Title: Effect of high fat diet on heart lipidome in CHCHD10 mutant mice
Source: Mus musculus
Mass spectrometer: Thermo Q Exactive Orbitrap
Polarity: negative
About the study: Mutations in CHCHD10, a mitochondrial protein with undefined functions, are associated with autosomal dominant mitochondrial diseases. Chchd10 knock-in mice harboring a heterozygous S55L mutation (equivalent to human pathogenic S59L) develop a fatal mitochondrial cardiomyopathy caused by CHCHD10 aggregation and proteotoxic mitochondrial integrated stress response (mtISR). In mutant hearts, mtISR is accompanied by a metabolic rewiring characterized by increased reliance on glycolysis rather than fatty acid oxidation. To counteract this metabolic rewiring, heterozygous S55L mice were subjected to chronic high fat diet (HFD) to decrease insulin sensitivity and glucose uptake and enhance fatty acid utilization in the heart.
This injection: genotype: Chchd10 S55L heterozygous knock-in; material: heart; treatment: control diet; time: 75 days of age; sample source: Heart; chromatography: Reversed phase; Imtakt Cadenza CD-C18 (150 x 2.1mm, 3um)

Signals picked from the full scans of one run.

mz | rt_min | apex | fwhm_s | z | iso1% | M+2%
1259.7984 | 17.59 | 1.1e6 | 10 | 1 | 70 | 37
714.5080 | 17.61 | 1.1e8 | 10 | 1 | 43 | 11
1462.0274 | 17.65 | 4.5e6 | 8 | 1 | 98 | 43
814.5006 | 17.65 | 3.1e6 | 13 | 1 | 52 | 17
746.5130 | 17.67 | 2.4e8 | 10 | 1 | 49 | 13
1494.0320 | 17.67 | 6.6e6 | 8 | 1 | 105 | 47
1456.0377 | 17.67 | 1.5e6 | 10 | 1 | 81 | 35
839.5554 | 17.67 | 9.0e5 | 15 | - | - | -
836.5445 | 17.69 | 2.4e7 | 13 | 1 | 50 | 16
1488.0425 | 17.69 | 4.9e6 | 8 | 1 | 91 | 44
580.4945 | 17.69 | 1.5e6 | 10 | 1 | 31 | 10
776.5223 | 17.71 | 6.9e6 | 10 | 1 | 48 | 14
1365.9750 | 17.71 | 7.2e5 | 847 | - | - | -
740.5241 | 17.73 | 9.6e7 | 10 | 1 | 46 | 12
1520.0474 | 17.73 | 3.8e6 | 8 | 1 | 87 | 52
1233.7831 | 17.73 | 1.6e6 | 11 | 1 | 74 | 33
808.5111 | 17.73 | 1.3e6 | 16 | - | - | -
809.5110 | 17.73 | 1.1e6 | 15 | - | - | -
1482.0537 | 17.73 | 1.1e6 | 8 | 1 | 88 | 49
597.4849 | 17.73 | 6.5e5 | 13 | 1 | 47 | -
812.5447 | 17.74 | 1.1e7 | 13 | 1 | 55 | 15
1514.0565 | 17.74 | 1.8e6 | 9 | 1 | 106 | 46
772.5285 | 17.76 | 1.1e8 | 11 | 1 | 48 | 14
1546.0615 | 17.76 | 1.2e6 | 8 | 1 | 113 | 69
812.5815 | 17.80 | 5.6e6 | 11 | 1 | 47 | 13
840.5162 | 17.82 | 2.0e6 | 10 | 1 | 54 | 16
838.5966 | 17.84 | 5.8e6 | 10 | 1 | 56 | 15
786.5653 | 17.84 | 4.3e6 | 10 | 1 | 51 | -
816.5765 | 17.86 | 1.4e7 | 9 | 1 | 50 | 14
761.5334 | 17.86 | 1.7e6 | 10 | 1 | 34 | 9
842.5914 | 17.86 | 1.5e6 | 11 | 1 | 47 | 12
913.5809 | 17.88 | 1.5e7 | 10 | 1 | 53 | 17
854.5918 | 17.90 | 1.4e7 | 13 | 1 | 52 | 15
904.6073 | 17.90 | 1.1e6 | 11 | 1 | 63 | 18
868.5636 | 17.92 | 2.1e6 | 13 | 1 | 56 | 48
895.5811 | 17.92 | 1.5e6 | 15 | 1 | 52 | 16
799.5486 | 17.92 | 7.5e5 | 13 | 1 | 59 | -
878.5920 | 17.94 | 2.0e8 | 10 | 1 | 54 | 17
887.5648 | 17.96 | 9.4e7 | 10 | 1 | 53 | 16
946.5790 | 17.96 | 3.0e6 | 14 | 1 | 57 | 19
1582.1189 | 17.96 | 1.0e6 | 9 | 1 | 103 | 57
1598.1153 | 17.96 | 8.1e5 | 10 | 1 | 107 | -
764.5234 | 17.97 | 3.4e7 | 13 | 1 | 49 | -
955.5524 | 17.97 | 1.0e6 | 13 | 1 | 53 | 14
819.5756 | 17.97 | 8.0e5 | 13 | - | - | -
673.4810 | 17.99 | 1.7e6 | 15 | 1 | 39 | 12
775.5476 | 18.01 | 6.2e6 | 11 | 1 | 26 | -
1543.1449 | 18.01 | 6.2e5 | 8 | 1 | 102 | 46
790.5388 | 18.03 | 2.2e7 | 11 | 1 | 52 | 15
709.5518 | 18.03 | 2.0e7 | 10 | 1 | 42 | 10
708.5457 | 18.05 | 1.3e6 | 10 | - | - | -
858.5273 | 18.07 | 6.1e5 | 12 | 1 | 46 | -
766.5366 | 18.11 | 9.3e6 | 16 | 1 | 45 | 12
836.5813 | 18.11 | 3.9e6 | 8 | 1 | 48 | -
788.5810 | 18.11 | 2.3e6 | 10 | 1 | 48 | 9
790.5015 | 18.13 | 1.9e6 | 8 | 1 | 39 | 14
1446.0330 | 18.13 | 1.2e6 | 6 | 1 | 82 | 39
814.5961 | 18.13 | 1.0e6 | 10 | 1 | 43 | -
722.5133 | 18.15 | 8.4e7 | 9 | 1 | 46 | 12
752.5232 | 18.15 | 7.5e6 | 10 | 1 | 47 | 12
1456.0744 | 18.17 | 1.9e6 | 8 | 1 | 88 | 42
846.5474 | 18.17 | 1.5e6 | 9 | 1 | 50 | 20
728.5237 | 18.17 | 6.2e5 | 10 | 1 | 44 | 12
838.5598 | 18.19 | 1.6e7 | 11 | 1 | 51 | 15
760.5286 | 18.19 | 1.5e6 | 11 | 1 | 54 | 19
1472.0471 | 18.19 | 7.6e5 | 10 | 1 | 107 | 61
816.5178 | 18.19 | 7.5e5 | 20 | 1 | 51 | -
672.4974 | 18.19 | 6.4e5 | 11 | - | - | -
778.5605 | 18.20 | 1.0e8 | 10 | 1 | 47 | 12
1512.1203 | 18.20 | 1.4e6 | 8 | 1 | 96 | 46
718.5380 | 18.20 | 1.1e6 | 9 | 1 | 71 | 15
768.5320 | 18.20 | 1.1e6 | 7 | 1 | 51 | 43
748.5286 | 18.22 | 5.8e7 | 10 | 1 | 49 | 12
1482.0897 | 18.22 | 2.9e6 | 9 | 1 | 79 | 37
862.5601 | 18.22 | 1.7e6 | 10 | - | - | -
1538.1349 | 18.24 | 3.1e6 | 8 | 1 | 100 | 50
1508.1051 | 18.26 | 2.3e6 | 8 | 1 | 87 | 36
842.5931 | 18.26 | 1.1e6 | 9 | 1 | 60 | 18
775.5973 | 18.28 | 2.8e7 | 10 | 1 | 50 | 12
863.5649 | 18.28 | 2.6e7 | 10 | 1 | 49 | 15
592.5286 | 18.28 | 4.7e6 | 9 | 1 | 33 | 10
872.5616 | 18.28 | 3.5e6 | 9 | 1 | 46 | 18
565.5095 | 18.28 | 3.1e6 | 9 | 1 | 36 | 33
794.5456 | 18.28 | 3.1e6 | 10 | 1 | 58 | 38
821.5658 | 18.28 | 2.0e6 | 13 | 1 | 52 | 23
643.5260 | 18.28 | 1.6e6 | 16 | 1 | 48 | -
1279.0681 | 18.28 | 1.3e6 | 7 | 1 | 66 | 36
1221.7827 | 18.28 | 1.0e6 | 10 | 1 | 80 | 29
201.1465 | 18.28 | 8.6e5 | 9 | - | - | -
1253.0520 | 18.28 | 8.0e5 | 7 | 1 | 63 | 26
715.5720 | 18.28 | 7.8e5 | 10 | 1 | 57 | -
804.5762 | 18.30 | 3.3e8 | 10 | 1 | 49 | 14
575.5382 | 18.30 | 5.3e7 | 10 | 1 | 38 | 8
1564.1521 | 18.30 | 9.1e6 | 7 | 1 | 101 | 52
744.5540 | 18.30 | 3.1e6 | 11 | 1 | 56 | -
529.5320 | 18.30 | 2.0e6 | 9 | 1 | 33 | -
1535.1814 | 18.30 | 1.4e6 | 8 | 1 | 106 | 54
1534.1186 | 18.30 | 6.0e5 | 9 | - | - | -
574.5321 | 18.32 | 3.3e6 | 10 | - | - | -
1588.1474 | 18.32 | 8.3e5 | 8 | 1 | 105 | -
1590.1653 | 18.36 | 2.2e6 | 9 | 1 | 85 | 50
1585.1945 | 18.36 | 9.7e5 | 7 | 1 | 86 | 50
553.4947 | 18.36 | 6.4e5 | 10 | 1 | 36 | -
854.5915 | 18.38 | 3.3e8 | 10 | 1 | 53 | 16
922.5792 | 18.38 | 3.5e6 | 8 | 1 | 47 | 14
844.5631 | 18.38 | 3.1e6 | 10 | 1 | 50 | 43
794.5731 | 18.38 | 2.1e6 | 7 | 1 | 65 | -
213.6505 | 18.38 | 7.9e5 | 9 | - | - | -
864.6107 | 18.38 | 6.5e5 | 13 | 1 | 65 | -
880.6067 | 18.41 | 1.4e7 | 10 | 1 | 54 | 15
871.5809 | 18.41 | 1.6e6 | 11 | - | - | -
838.5973 | 18.41 | 1.6e6 | 11 | 1 | 44 | -
728.5238 | 18.43 | 4.2e6 | 9 | 1 | 44 | 12
1321.0786 | 18.43 | 1.9e6 | 6 | 1 | 89 | 46
592.5284 | 18.45 | 3.6e6 | 8 | - | - | -
1550.1144 | 18.45 | 3.3e6 | 9 | 1 | 103 | 48
766.5395 | 18.47 | 8.3e6 | 16 | 1 | 49 | 14
816.5544 | 18.47 | 4.7e6 | 10 | 1 | 52 | 13
790.5395 | 18.49 | 5.2e8 | 10 | 1 | 50 | 14
698.5130 | 18.49 | 1.3e7 | 10 | 1 | 41 | 10
750.5442 | 18.49 | 7.3e6 | 10 | 1 | 48 | 12
801.6123 | 18.49 | 6.8e6 | 10 | 1 | 50 | 18
760.5290 | 18.49 | 3.4e6 | 10 | 1 | 56 | 35
1582.0841 | 18.51 | 1.7e7 | 7 | 1 | 100 | 54
858.5260 | 18.51 | 4.7e6 | 10 | 1 | 50 | 18
1490.0580 | 18.51 | 1.0e6 | 7 | 1 | 87 | 48
853.5351 | 18.51 | 8.5e5 | 8 | - | - | -
789.9547 | 18.51 | 7.1e5 | 6 | - | - | -
1547.1529 | 18.51 | 6.9e5 | 7 | 1 | 94 | -
1542.0870 | 18.51 | 6.7e5 | 7 | 1 | 96 | -
790.6159 | 18.53 | 2.9e6 | 10 | 1 | 44 | -
790.4414 | 18.53 | 1.3e6 | 9 | - | - | -
1516.0731 | 18.53 | 6.3e5 | 8 | 1 | 88 | 63
788.5453 | 18.55 | 1.9e7 | 10 | 1 | 49 | -
776.5560 | 18.55 | 3.2e6 | 22 | 1 | 44 | -
790.6004 | 18.55 | 2.0e6 | 11 | 1 | 44 | -
1581.0868 | 18.55 | 7.2e5 | 6 | - | - | -
724.5291 | 18.57 | 8.4e6 | 10 | 1 | 43 | -
889.5812 | 18.57 | 3.2e6 | 16 | 1 | 49 | 16
1576.1314 | 18.59 | 1.2e7 | 8 | 1 | 101 | 54
1574.1367 | 18.61 | 6.4e5 | 13 | 1 | 107 | -
770.5699 | 18.62 | 5.7e6 | 11 | - | - | -
862.5932 | 18.62 | 9.5e5 | 11 | 1 | 48 | -
839.5999 | 18.62 | 7.4e5 | 10 | - | - | -
830.5922 | 18.64 | 5.9e8 | 11 | 1 | 50 | 15
207.6505 | 18.64 | 1.5e6 | 11 | - | - | -
820.5637 | 18.66 | 5.3e6 | 13 | 1 | 51 | 40
847.5810 | 18.66 | 2.9e6 | 15 | 1 | 48 | 16
829.9622 | 18.66 | 8.0e5 | 9 | 1 | 47 | -
736.5316 | 18.66 | 8.0e5 | 10 | 1 | 32 | -
207.9012 | 18.66 | 6.7e5 | 11 | - | - | -
771.5732 | 18.68 | 2.8e6 | 11 | 1 | 27 | -
892.6099 | 18.70 | 1.1e6 | 10 | 1 | 56 | -
898.5794 | 18.72 | 5.3e6 | 15 | 1 | 50 | 16
1534.1205 | 18.74 | 2.0e6 | 7 | 1 | 101 | 52
800.5595 | 18.74 | 9.0e5 | 8 | - | - | -
748.5287 | 18.76 | 3.8e7 | 9 | 1 | 50 | -
778.5375 | 18.76 | 1.0e6 | 9 | 1 | 55 | -
700.5283 | 18.76 | 9.2e5 | 9 | 1 | 35 | -
690.5081 | 18.78 | 2.3e6 | 9 | 1 | 43 | 11
726.5445 | 18.78 | 1.3e6 | 9 | 1 | 42 | -
1277.8111 | 18.78 | 6.6e5 | 9 | 1 | 78 | 28
1261.8144 | 18.80 | 2.9e6 | 9 | 1 | 72 | 35
774.5442 | 18.82 | 9.6e6 | 10 | 1 | 61 | -
1502.1161 | 18.82 | 1.4e6 | 8 | 1 | 108 | 50
1251.7940 | 18.83 | 1.5e6 | 9 | 1 | 70 | 28
784.5116 | 18.83 | 9.6e5 | 8 | 1 | 46 | -
716.5237 | 18.85 | 6.3e7 | 10 | 1 | 43 | 11
1552.1312 | 18.85 | 3.9e6 | 10 | 1 | 92 | 60
906.6227 | 18.85 | 3.1e6 | 9 | 1 | 62 | 16
814.5587 | 18.85 | 6.7e5 | 19 | - | - | -
1484.0691 | 18.87 | 3.9e6 | 8 | 1 | 99 | 54
1558.0818 | 18.87 | 1.1e6 | 11 | 1 | 79 | -
840.6114 | 18.89 | 1.9e6 | 10 | 1 | 51 | 17
766.5395 | 18.91 | 5.7e8 | 10 | 1 | 48 | 13
880.6072 | 18.91 | 2.8e7 | 11 | 1 | 54 | 18
1534.0845 | 18.91 | 2.5e7 | 8 | 1 | 98 | 49
1235.7988 | 18.91 | 6.6e6 | 9 | 1 | 66 | 23
834.5273 | 18.91 | 5.5e6 | 15 | 1 | 51 | 14
1510.0845 | 18.91 | 2.8e6 | 9 | 1 | 91 | 41
1560.0968 | 18.91 | 1.9e6 | 10 | 1 | 80 | 38
736.5302 | 18.91 | 1.5e6 | 11 | 1 | 50 | 15
829.5348 | 18.91 | 1.0e6 | 14 | 1 | 23 | -
864.6125 | 18.91 | 8.7e5 | 14 | 1 | 48 | -
1556.0610 | 18.91 | 8.5e5 | 8 | 1 | 72 | -
792.5539 | 18.93 | 1.8e7 | 13 | 1 | 49 | 15
777.6103 | 18.93 | 8.2e5 | 13 | 1 | 45 | 26
915.5973 | 18.97 | 2.2e6 | 10 | 1 | 56 | 18
1578.1465 | 18.99 | 4.8e6 | 9 | 1 | 91 | 48
796.5865 | 18.99 | 6.1e5 | 9 | 1 | 71 | -
856.6073 | 19.01 | 8.5e7 | 10 | 1 | 53 | 15
762.5682 | 19.01 | 2.3e6 | 9 | 1 | 43 | 14
924.5952 | 19.03 | 1.6e6 | 9 | 1 | 54 | 16
846.5778 | 19.03 | 1.0e6 | 10 | 1 | 72 | 52
796.5814 | 19.03 | 6.8e5 | 11 | 1 | 64 | -
818.5923 | 19.04 | 9.9e6 | 9 | 1 | 51 | 13
788.5810 | 19.04 | 6.4e6 | 9 | 1 | 43 | -
838.5972 | 19.04 | 1.1e6 | 8 | 1 | 53 | -
873.5991 | 19.04 | 8.8e5 | 9 | 1 | 46 | -
789.6135 | 19.06 | 2.4e6 | 8 | 1 | 49 | 12
